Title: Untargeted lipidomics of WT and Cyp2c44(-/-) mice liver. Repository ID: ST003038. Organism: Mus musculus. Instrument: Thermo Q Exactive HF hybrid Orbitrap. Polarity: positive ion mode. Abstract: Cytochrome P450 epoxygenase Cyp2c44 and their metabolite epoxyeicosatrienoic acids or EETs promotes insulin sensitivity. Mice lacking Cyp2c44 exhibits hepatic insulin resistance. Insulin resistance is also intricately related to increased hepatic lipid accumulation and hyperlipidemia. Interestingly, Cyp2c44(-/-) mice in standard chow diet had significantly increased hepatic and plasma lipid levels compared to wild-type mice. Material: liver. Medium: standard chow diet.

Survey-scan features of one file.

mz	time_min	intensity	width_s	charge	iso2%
265.1797	1.86	1.5e6	27	-	-
500.2846	1.86	1.3e6	36	-	-
638.3398	1.86	9.8e5	11	-	-
494.2955	1.88	5.2e6	25	1	-
258.2064	1.88	3.9e6	8	-	-
385.2215	1.88	3.5e6	30	-	-
209.1534	1.88	2.2e6	27	-	-
249.1480	1.88	2.0e6	25	-	-
530.2949	1.88	2.0e6	38	-	-
493.2825	1.88	1.6e6	39	-	-
622.3439	1.88	1.6e6	25	-	-
457.2789	1.88	1.2e6	26	-	-
476.2848	1.89	7.3e6	44	1	-
223.1692	1.89	2.4e6	15	-	-
403.2323	1.89	2.3e6	27	-	-
414.2841	1.89	1.3e6	46	-	-
263.1636	1.89	9.3e5	25	-	-
441.1884	1.89	9.2e5	6	-	-
479.3031	1.89	9.1e5	19	-	-
415.2515	1.89	9.1e5	18	-	-
325.2009	1.91	5.7e6	39	-	-
241.1797	1.91	4.1e6	10	-	-
342.2272	1.91	3.3e6	24	1	-
402.2848	1.91	3.0e6	27	-	-
339.2165	1.91	2.7e6	19	-	-
479.2844	1.91	1.9e6	7	-	-
276.2169	1.91	1.8e6	5	-	-
356.2425	1.91	1.5e6	27	-	-
421.2788	1.91	1.2e6	6	-	-
461.2739	1.92	2.7e6	10	-	-
412.2684	1.92	1.4e6	7	-	-
429.2476	1.92	1.3e6	31	-	-
272.1856	1.94	6.3e6	6	-	-
279.0933	1.94	4.9e6	4	-	-
401.2531	1.94	1.6e6	26	-	-
470.2741	1.94	1.4e6	31	-	-
501.2676	1.94	1.2e6	8	-	-
551.3243	1.94	1.0e6	18	-	-
564.3015	1.95	3.5e6	18	1	-
290.2324	1.95	1.6e6	3	-	-
406.2796	1.95	1.4e6	19	-	-
386.2532	1.96	5.3e6	41	-	-
526.2846	1.96	5.1e6	5	1	-
443.2631	1.96	1.7e6	30	-	-
358.2586	1.98	7.0e6	5	1	-
341.2322	1.98	5.7e6	5	-	-
378.2485	1.98	4.6e6	34	1	-
383.2425	1.98	2.4e6	49	-	-
348.2185	1.98	2.3e6	7	-	-
270.2064	1.98	1.5e6	6	-	-
398.2528	1.98	1.3e6	43	-	-
519.3160	1.98	1.3e6	19	-	-
400.2323	2.00	6.0e6	26	1	-
348.2376	2.00	2.6e6	25	1	-
370.2583	2.00	2.3e6	13	-	-
416.2638	2.01	7.1e6	27	1	-
330.2275	2.01	6.6e6	18	1	-
492.2798	2.01	6.0e6	40	-	-
490.3002	2.01	5.5e6	26	1	-
460.2899	2.01	4.6e6	46	1	-
369.2270	2.01	3.6e6	26	-	-
532.3110	2.01	3.6e6	52	1	-
548.3058	2.01	3.4e6	27	1	-
472.2898	2.01	3.3e6	26	1	-
309.2059	2.01	2.8e6	21	-	-
506.2599	2.01	2.7e6	37	1	-
430.2791	2.01	2.6e6	35	1	-
502.2999	2.01	2.4e6	27	1	-
552.3373	2.01	1.8e6	25	-	-
544.3109	2.01	1.7e6	26	-	-
291.1949	2.01	1.7e6	9	-	-
405.2480	2.01	1.6e6	8	-	-
456.2948	2.01	1.5e6	42	-	-
604.3325	2.01	1.5e6	48	-	-
574.3588	2.01	1.4e6	14	-	-
574.3220	2.01	1.4e6	27	-	-
552.3016	2.01	1.3e6	32	-	-
618.3491	2.01	1.3e6	26	-	-
572.3427	2.01	1.1e6	47	-	-
636.3592	2.01	1.1e6	24	-	-
620.3285	2.01	1.1e6	23	-	-
558.3272	2.01	1.1e6	38	-	-
544.3468	2.01	9.8e5	7	-	-
680.3856	2.01	9.7e5	17	-	-
578.3540	2.01	9.7e5	22	-	-
403.2686	2.01	9.6e5	10	-	-
345.2464	2.01	9.4e5	10	-	-
648.3961	2.01	9.2e5	11	-	-
343.2116	2.02	4.6e6	5	-	-
510.2904	2.02	4.0e6	7	1	-
534.3266	2.02	3.6e6	39	1	-
550.3216	2.02	3.5e6	60	-	-
474.3055	2.02	3.4e6	25	1	-
327.2166	2.02	3.4e6	25	-	-
478.3006	2.02	3.3e6	29	-	-
319.2268	2.02	3.1e6	4	-	-
351.2164	2.02	3.1e6	28	-	-
388.2690	2.02	3.0e6	35	-	-
316.2483	2.02	2.9e6	7	-	-
335.2216	2.02	2.8e6	7	-	-
516.3158	2.02	2.7e6	40	-	-
332.2430	2.02	2.7e6	20	-	-
566.3175	2.02	2.6e6	29	1	-
518.3310	2.02	2.5e6	14	-	-
386.2898	2.02	2.5e6	41	-	-
444.2949	2.02	2.5e6	51	1	-
387.2375	2.02	2.5e6	11	-	-
548.3419	2.02	2.4e6	24	-	-
353.2322	2.02	2.4e6	60	-	-
546.3263	2.02	2.4e6	26	1	-
458.3105	2.02	2.3e6	11	-	-
462.3058	2.02	2.2e6	37	-	-
564.3376	2.02	2.2e6	27	1	-
460.3265	2.02	2.2e6	9	-	-
606.3482	2.02	2.2e6	27	-	-
530.3309	2.02	1.9e6	20	-	-
442.2789	2.02	1.9e6	43	-	-
504.3149	2.02	1.8e6	45	-	-
207.1378	2.02	1.8e6	39	-	-
590.3536	2.02	1.8e6	46	-	-
385.2582	2.02	1.8e6	10	-	-
425.2527	2.02	1.8e6	52	-	-
532.3465	2.02	1.8e6	13	-	-
448.2901	2.02	1.8e6	36	-	-
492.3153	2.02	1.7e6	26	-	-
608.3639	2.02	1.7e6	25	-	-
576.3377	2.02	1.7e6	27	-	-
445.2790	2.02	1.7e6	22	-	-
446.3105	2.02	1.6e6	10	-	-
427.2682	2.02	1.6e6	18	-	-
432.2947	2.02	1.6e6	17	-	-
584.3296	2.02	1.6e6	8	-	-
329.2323	2.02	1.6e6	13	-	-
588.3377	2.02	1.6e6	32	-	-
486.3050	2.02	1.6e6	27	-	-
367.2478	2.02	1.6e6	13	-	-
371.2427	2.02	1.6e6	24	-	-
476.3210	2.02	1.6e6	15	-	-
441.2842	2.02	1.5e6	7	-	-
514.2998	2.02	1.5e6	45	-	-
488.3200	2.02	1.5e6	20	-	-
281.2111	2.02	1.5e6	41	-	-
592.3691	2.02	1.4e6	19	-	-
472.3263	2.02	1.4e6	6	-	-
536.3410	2.02	1.4e6	13	-	-
355.2481	2.02	1.4e6	5	-	-
624.3596	2.02	1.4e6	26	-	-
560.3428	2.02	1.4e6	21	-	-
439.2702	2.02	1.4e6	32	-	-
620.3644	2.02	1.3e6	25	-	-
279.1954	2.02	1.3e6	27	-	-
500.3208	2.02	1.3e6	51	-	-
528.3158	2.02	1.3e6	20	-	-
592.3326	2.02	1.3e6	36	-	-
604.3687	2.02	1.3e6	22	-	-
399.2739	2.02	1.3e6	4	-	-
664.3909	2.02	1.3e6	15	-	-
588.3730	2.02	1.2e6	10	-	-
387.2567	2.02	1.2e6	36	-	-
501.3052	2.02	1.2e6	16	-	-
436.2902	2.02	1.2e6	23	-	-
409.2579	2.02	1.2e6	69	-	-
516.3513	2.02	1.2e6	7	-	-
662.3752	2.02	1.2e6	24	-	-
602.3534	2.02	1.2e6	21	-	-
369.2632	2.02	1.2e6	5	-	-
390.2851	2.02	1.2e6	8	-	-
428.2999	2.02	1.1e6	81	-	-
459.2949	2.02	1.1e6	12	-	-
376.2692	2.02	1.1e6	12	-	-
514.3359	2.02	1.1e6	37	-	-
293.2110	2.02	1.1e6	60	-	-
481.2790	2.02	1.1e6	21	-	-
483.2945	2.02	1.0e6	13	-	-
419.2816	2.02	1.0e6	12	-	-
413.2527	2.02	1.0e6	27	-	-
397.2584	2.02	1.0e6	12	-	-
420.2939	2.02	1.0e6	15	-	-
594.3491	2.02	9.9e5	20	-	-
678.3700	2.02	9.8e5	17	-	-
646.3803	2.02	9.5e5	15	-	-
632.3650	2.02	9.5e5	19	-	-
558.3632	2.02	9.5e5	3	-	-
586.3597	2.02	9.3e5	5	-	-
411.2736	2.02	9.2e5	7	-	-
315.2166	2.02	9.2e5	20	-	-
326.2050	2.02	9.1e5	23	-	-
622.3797	2.02	9.1e5	18	-	-
576.3745	2.02	8.9e5	5	-	-
313.2009	2.04	3.9e6	29	-	-
422.2749	2.04	3.6e6	5	1	-
333.2060	2.04	3.4e6	5	-	-
384.2369	2.04	3.2e6	39	-	-
416.3000	2.04	3.2e6	4	-	-
285.2061	2.04	2.9e6	6	-	-
311.2216	2.04	2.9e6	32	-	-
346.2586	2.04	2.6e6	14	-	-
299.2217	2.04	2.5e6	7	-	-
374.2899	2.04	2.4e6	11	-	-
302.2325	2.04	1.8e6	21	-	-
267.1954	2.04	1.7e6	20	-	-
463.2898	2.04	1.6e6	5	-	-
404.3003	2.04	1.6e6	4	-	-
430.3158	2.04	1.6e6	49	-	-
307.1900	2.04	1.5e6	44	-	-
384.2739	2.04	1.5e6	13	-	-
502.3358	2.04	1.3e6	11	-	-
442.3156	2.04	1.2e6	43	-	-
327.2530	2.04	1.2e6	7	-	-
239.2005	2.04	1.2e6	5	-	-
485.2735	2.04	9.9e5	5	-	-
387.2740	2.04	9.0e5	4	-	-
295.1904	2.05	4.0e6	40	1	-
419.2273	2.05	2.4e6	7	-	-
477.2688	2.05	2.3e6	9	-	-
277.1794	2.05	1.1e6	26	-	-
272.2220	2.07	8.6e6	7	-	-
237.1849	2.07	5.2e6	8	1	-
328.2481	2.07	2.3e6	32	-	-
441.2091	2.09	1.3e6	9	-	-
277.1433	2.09	1.2e6	12	-	-
300.2533	2.09	1.0e6	7	-	-
457.1829	2.09	9.6e5	8	-	-
535.3104	2.11	1.2e6	13	-	-
448.2175	2.15	9.2e5	13	-	-
310.2011	2.18	1.4e6	9	-	-
326.1961	2.22	1.8e6	10	-	-
432.2379	2.25	2.7e6	11	1	-
399.1413	2.25	2.6e6	7	1	-
352.1966	2.25	1.4e6	9	-	-
383.1674	2.25	1.4e6	7	-	-
237.1485	2.26	3.6e6	10	1	-
219.1379	2.26	3.3e6	8	-	-
461.2739	2.26	2.0e6	11	-	-
494.2595	2.26	1.9e6	14	-	-
415.2112	2.26	1.1e6	11	-	-
345.1908	2.28	1.8e6	9	-	-
323.2216	2.28	1.7e6	12	-	-
228.1958	2.28	1.5e6	12	-	-
305.1744	2.30	1.6e6	8	-	-
269.2111	2.32	1.8e6	53	-	-
286.2377	2.32	1.1e6	56	-	-
233.1535	2.32	1.1e6	31	-	-
274.2740	2.34	8.3e6	8	1	-
320.2068	2.36	5.3e6	7	1	-
372.2378	2.37	5.3e6	16	1	-
316.2482	2.37	3.7e6	10	1	-
355.2114	2.37	3.0e6	9	-	-
577.2805	2.37	1.6e6	13	1	-
519.3157	2.37	9.4e5	13	-	-
368.2053	2.37	9.4e5	14	-	-
340.2117	2.39	5.2e6	8	1	-
267.2318	2.39	2.5e6	10	1	-
225.1849	2.39	9.9e5	17	-	-
361.1411	2.39	9.8e5	6	-	-
345.1671	2.41	2.2e6	7	-	-
265.2162	2.41	1.3e6	24	-	-
325.2373	2.42	2.5e6	9	1	-
342.2636	2.42	1.6e6	9	-	-
332.1494	2.44	1.2e6	6	-	-
360.2741	2.44	9.2e5	28	-	-
339.2529	2.46	1.5e6	11	-	-
356.2793	2.48	3.0e6	12	1	-
272.2584	2.48	1.7e6	19	-	-
337.2372	2.49	1.0e6	47	-	-
227.2005	2.51	5.7e6	9	1	-
244.2272	2.51	1.7e6	9	-	-
358.2013	2.51	1.0e6	6	-	-
368.2427	2.53	2.6e6	10	1	-
300.2533	2.55	5.4e6	12	1	-
333.2060	2.55	3.3e6	11	1	-
273.1849	2.56	8.4e6	12	1	-
283.2268	2.56	2.7e6	26	1	-
288.2897	2.56	2.6e6	13	-	-
403.2324	2.58	2.5e6	9	-	-
420.2590	2.60	7.3e6	13	-	-
436.2538	2.60	4.7e6	14	-	-
221.1537	2.60	4.5e6	9	1	-
318.2640	2.60	1.9e6	16	1	-
286.2741	2.62	7.2e6	12	1	-
313.3213	2.62	1.5e6	14	-	-
332.2796	2.69	7.3e6	10	1	-
332.2433	2.71	2.2e6	14	1	-
319.2268	2.73	1.8e6	22	1	-
312.2534	2.77	1.3e6	10	-	-
295.2270	2.79	7.3e6	11	1	-
383.2791	2.81	1.5e6	11	-	-
400.3056	2.82	2.6e6	13	1	-
293.1748	2.84	2.1e6	9	1	-
372.2741	2.86	2.1e6	67	1	-
325.2374	2.88	1.4e6	21	-	-
608.3276	2.90	9.1e5	15	1	-
207.1379	2.92	4.8e6	7	1	-
358.2951	2.98	1.4e6	31	1	-
327.0782	2.99	3.9e6	8	1	-
344.1047	2.99	1.2e6	7	-	-
294.2065	3.01	2.1e6	10	1	-
221.1173	3.01	1.8e6	10	-	-
342.3002	3.01	1.7e6	9	1	-
277.1798	3.01	1.5e6	10	1	-
279.2319	3.03	1.9e6	10	1	-
416.3368	3.03	1.7e6	14	1	-
314.2690	3.05	8.7e6	10	1	-
370.2948	3.09	1.2e6	22	1	-
309.2425	3.17	1.1e6	15	-	-
327.2531	3.18	2.7e6	11	1	-
311.2581	3.20	1.1e6	14	-	-
304.3000	3.22	2.1e6	10	1	-
317.2112	3.22	1.1e6	10	-	-
566.3236	3.24	1.6e6	8	1	-
570.2827	3.32	4.3e6	8	1	-
353.2686	3.32	1.2e6	50	-	-
458.3472	3.32	9.5e5	22	1	-
247.1690	3.36	1.5e6	7	-	-
348.2380	3.36	1.1e6	10	-	-
440.3365	3.36	9.6e5	17	1	-
394.2436	3.38	1.1e6	25	-	-
524.2758	3.38	1.1e6	8	1	-
221.1172	3.39	7.4e6	7	1	-
277.1798	3.39	3.2e6	7	1	-
315.1355	3.39	1.5e6	7	-	-
203.1063	3.39	1.4e6	7	-	-
500.2763	3.41	4.1e6	8	1	-
298.2740	3.43	3.0e6	9	1	-
638.3313	3.45	2.2e6	9	1	-
255.2319	3.45	1.7e6	11	-	-
621.3043	3.45	1.1e6	8	1	-
302.3053	3.49	4.3e6	10	1	-
546.2819	3.49	1.5e6	8	1	-
265.1799	3.49	1.2e6	42	-	-
319.2268	3.51	2.8e6	9	1	-
343.1540	3.51	2.4e6	11	1	-
542.3234	3.53	3.7e6	7	1	-
360.1806	3.53	2.5e6	11	1	-
301.2163	3.53	1.6e6	9	1	-
352.2481	3.54	2.5e6	7	1	-
570.2827	3.54	2.5e6	8	1	-
267.2320	3.60	3.7e6	16	1	-
377.2661	3.60	2.0e6	12	1	-
372.3108	3.62	8.7e6	12	1	-
518.3236	3.62	8.2e6	11	1	4
310.2013	3.62	7.1e6	8	1	-
355.2843	3.62	5.7e6	13	1	-
358.2951	3.62	2.9e6	10	1	-
428.3366	3.62	1.4e6	52	1	-
370.2583	3.62	1.4e6	8	1	-
237.1122	3.62	1.0e6	8	-	-
393.2407	3.62	9.9e5	10	-	-
341.2687	3.62	9.4e5	13	-	-
273.2285	3.64	5.6e6	79	1	-
500.2763	3.64	2.4e6	8	1	-
325.2739	3.64	2.2e6	9	1	-
277.1797	3.64	1.3e6	9	-	-
323.2581	3.64	1.0e6	25	-	-
427.2688	3.65	1.9e6	15	1	-
384.3105	3.65	1.7e6	16	1	-
367.2842	3.65	1.5e6	9	1	-
309.2789	3.69	3.7e6	8	1	-
291.2683	3.69	1.1e6	8	-	-
327.2896	3.69	1.0e6	8	-	-
267.1955	3.69	9.1e5	17	-	-
638.3313	3.71	9.5e5	7	1	-
398.3263	3.73	2.4e6	9	1	-
369.2272	3.73	2.2e6	11	1	-
313.1435	3.73	1.7e6	7	-	-
381.2998	3.73	9.6e5	12	-	-
402.3213	3.73	9.0e5	16	-	-
300.2898	3.75	1.4e6	7	-	-
546.2820	3.75	9.4e5	8	-	-
267.1721	3.77	4.9e6	10	1	-
203.1794	3.77	1.2e6	7	-	-
468.3082	3.80	5.5e6	7	1	7
343.2268	3.80	2.1e6	8	1	-
494.3236	3.82	5.8e6	7	1	-
279.2319	3.82	3.1e6	12	1	-
358.2585	3.82	9.2e5	8	-	-
451.2620	3.84	4.8e6	7	1	-
327.2318	3.88	1.5e6	8	1	-
884.5959	3.88	1.0e6	4	-	-
295.2266	3.91	5.8e6	7	1	-
342.3001	3.91	5.6e6	9	1	-
314.3051	3.91	3.7e6	8	1	-
840.5695	3.91	2.2e6	4	1	-
325.2736	3.91	1.9e6	20	1	-
416.3367	3.91	1.7e6	18	1	-
277.2160	3.91	1.3e6	8	-	-
370.2579	3.93	1.0e6	8	-	-
606.2949	3.95	4.5e6	7	1	11
796.5424	3.95	3.1e6	6	1	15
568.0991	3.95	1.3e6	6	-	-
773.4450	3.97	1.4e6	6	-	-
752.5160	3.99	5.1e6	6	1	-
708.4899	4.01	8.1e6	6	1	-
729.4199	4.01	2.0e6	4	1	-
412.2514	4.01	1.6e6	7	1	14
302.2687	4.01	1.1e6	6	-	-
429.2769	4.01	9.1e5	4	-	-
299.2579	4.02	1.6e6	8	-	-
713.4456	4.02	9.7e5	6	-	-
279.1589	4.04	9.0e6	6	1	-
